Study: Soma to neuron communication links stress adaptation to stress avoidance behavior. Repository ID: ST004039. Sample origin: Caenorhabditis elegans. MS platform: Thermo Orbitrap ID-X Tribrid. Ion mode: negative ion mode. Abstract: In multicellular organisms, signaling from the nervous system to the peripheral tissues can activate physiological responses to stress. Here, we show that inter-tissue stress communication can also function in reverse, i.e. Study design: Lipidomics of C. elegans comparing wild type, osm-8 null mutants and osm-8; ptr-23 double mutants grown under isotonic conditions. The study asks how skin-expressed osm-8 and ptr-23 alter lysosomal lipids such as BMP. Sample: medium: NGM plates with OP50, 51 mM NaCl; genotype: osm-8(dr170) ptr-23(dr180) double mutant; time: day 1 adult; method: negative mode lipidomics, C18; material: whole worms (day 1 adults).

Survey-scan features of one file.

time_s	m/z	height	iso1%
833	811.6294	1.1e5	-
833	297.1707	8.9e4	-
833	800.5801	7.3e4	-
833	1434.0544	6.9e4	-
833	545.3330	6.3e4	-
833	325.3111	5.8e4	-
833	399.3112	5.6e4	-
833	429.3219	5.4e4	-
833	497.3844	5.3e4	-
833	467.3376	5.1e4	-
833	517.2288	4.8e4	-
833	383.3164	4.7e4	-
835	824.5415	3.1e5	57
835	1460.0698	2.6e5	92
835	1486.0857	2.3e5	106
835	545.4572	2.1e5	42
835	359.2072	1.5e5	-
835	346.2596	9.6e4	-
835	411.2384	5.7e4	-
835	469.2440	5.5e4	-
835	478.2373	4.8e4	-
835	551.2707	4.6e4	-
836	1490.1172	1.0e5	101
836	432.2317	7.4e4	-
836	499.3274	6.9e4	-
836	362.1895	6.6e4	-
836	353.3058	5.5e4	-
838	774.5649	2.4e5	53
838	798.5639	1.6e5	49
838	812.5803	8.6e4	-
838	559.2757	6.2e4	-
838	295.1549	5.1e4	-
838	257.0666	4.8e4	-
838	258.1427	4.7e4	-
839	772.5490	3.6e5	46
839	790.4052	2.0e5	49
839	803.6274	1.8e5	47
839	914.6093	1.5e5	58
839	455.3011	6.1e4	-
839	402.2212	4.7e4	-
839	254.2206	4.4e4	-
841	802.5597	5.4e4	-
841	477.3066	5.3e4	-
841	321.1918	5.3e4	-
841	485.3117	4.9e4	-
842	383.1705	8.9e4	-
842	686.5118	5.8e4	-
842	344.1793	4.5e4	-
844	301.1548	6.9e4	-
844	813.5839	5.8e4	-
844	415.3062	5.6e4	-
846	830.5913	9.9e4	64
846	847.5810	8.1e4	65
846	598.5416	7.2e4	-
846	820.5626	5.6e4	-
846	430.2160	5.6e4	-
846	389.2543	5.4e4	-
847	926.6094	3.4e5	57
847	753.6241	1.1e5	34
847	787.5963	7.3e4	-
849	712.5283	5.9e4	-
849	1008.6120	5.4e4	-
850	736.5280	2.2e5	48
850	615.5203	1.8e5	-
850	784.5855	7.4e4	-
850	808.5852	6.9e4	-
850	792.5537	5.9e4	-
852	738.5444	9.1e4	-
852	715.5280	5.4e4	-
853	848.5413	1.3e5	59
855	653.5723	2.3e5	40
855	832.5473	1.7e5	53
856	782.5566	3.8e5	47
856	597.4918	1.1e5	40
856	828.5754	9.5e4	-
856	836.6130	7.3e4	-
858	915.6410	2.3e5	53
858	806.5911	1.0e5	-
858	314.0099	7.3e4	-
858	393.1763	4.5e4	-
859	816.6200	2.3e5	50
859	437.2391	4.8e4	-
859	297.0979	4.7e4	-
859	435.1870	4.6e4	-
861	798.5258	1.2e5	-
861	257.2397	5.3e4	-
861	478.2373	4.9e4	-
862	774.5646	3.7e5	51
862	685.5625	2.4e5	44
862	675.5333	2.3e5	30
862	661.5047	2.3e5	38
862	761.5931	1.7e5	-
862	332.1431	7.6e4	-
862	288.1170	5.6e4	-
862	503.2129	5.4e4	-
862	519.3173	5.2e4	-
862	448.2268	4.6e4	-
864	894.6218	3.2e5	53
864	795.6348	1.0e5	-
864	914.6088	8.4e4	-
864	941.6282	6.8e4	-
864	491.2131	5.2e4	-
864	509.2602	4.6e4	-
865	493.4623	2.5e5	39
865	896.6373	2.3e5	57
865	764.5588	1.1e5	66
865	862.5569	9.3e4	-
865	376.2055	5.1e4	-
867	313.0784	3.0e5	-
867	761.5354	6.8e4	-
867	675.4756	5.9e4	-
867	689.5316	5.3e4	-
868	686.5121	2.0e5	-
868	642.5674	1.6e5	-
868	702.4949	1.6e5	42
868	685.5045	9.3e4	-
868	952.6246	8.1e4	-
868	473.2025	6.2e4	-
868	337.2360	5.3e4	-
870	738.5437	2.0e5	51
870	798.5647	1.2e5	55
870	507.2445	5.8e4	-
871	754.5383	1.7e5	57
871	1486.0843	1.2e5	-
871	465.2339	6.4e4	-
871	289.9981	5.6e4	-
871	908.6372	5.1e4	-
873	762.5431	1.7e5	60
873	812.5795	1.4e5	49
873	515.3223	6.1e4	-
873	344.1793	5.6e4	-
873	471.2961	5.4e4	-
873	577.3228	4.9e4	-
874	1474.0855	1.6e5	74
874	441.2855	7.4e4	-
874	455.2284	6.1e4	-
874	311.1135	6.1e4	-
874	325.2747	6.0e4	-
874	427.2698	5.0e4	-
874	457.3168	5.0e4	-
874	409.3321	5.0e4	-
874	459.1869	4.6e4	-
874	507.2807	4.5e4	-
876	848.6456	2.6e5	56
876	623.4890	2.0e5	-
876	1462.0850	2.0e5	-
876	868.5674	1.4e5	-
876	842.6276	1.1e5	-
876	947.6669	9.4e4	-
876	760.5489	7.3e4	-
876	397.2956	6.7e4	-
876	300.1532	6.3e4	-
876	388.2055	6.1e4	-
876	477.3066	4.7e4	-
876	476.2580	4.6e4	-
876	446.2472	4.5e4	-
878	884.6373	1.7e5	57
878	816.5749	7.2e4	-
878	589.2863	5.5e4	-
878	301.0928	4.9e4	-
878	469.3168	4.4e4	-
879	772.5851	1.6e5	47
879	830.6271	1.4e5	-
879	795.6344	8.5e4	-
879	289.0928	6.2e4	-
879	443.3010	5.5e4	-
881	687.5200	3.1e5	-
881	457.2440	1.2e5	-
881	784.5845	8.4e4	51
881	369.2280	6.3e4	-
881	832.5488	5.7e4	-
881	587.3073	5.2e4	-
884	463.3766	1.1e5	-
884	731.5705	9.4e4	-
884	858.5781	7.9e4	-
884	453.3582	5.6e4	-
884	520.2841	5.0e4	-
884	395.3163	4.8e4	-
885	844.6060	2.4e5	40
885	780.5538	2.0e5	39
885	862.5994	6.9e4	-
885	401.2905	5.2e4	-
885	467.3375	4.8e4	-
885	920.6377	4.6e4	-
885	281.1030	4.6e4	-
887	253.1808	4.5e4	-
888	667.5515	1.1e5	-
888	896.6373	7.6e4	-
888	834.5781	6.4e4	-
888	914.6087	6.0e4	-
888	545.3329	4.8e4	-
888	281.1757	4.6e4	-
890	740.5597	2.1e5	43
890	861.5966	1.2e5	-
890	642.5677	1.1e5	-
890	331.2126	4.5e4	-
891	1022.6275	6.2e4	-
893	572.4319	3.1e5	38
893	682.5986	1.7e5	-
893	637.5046	1.5e5	-
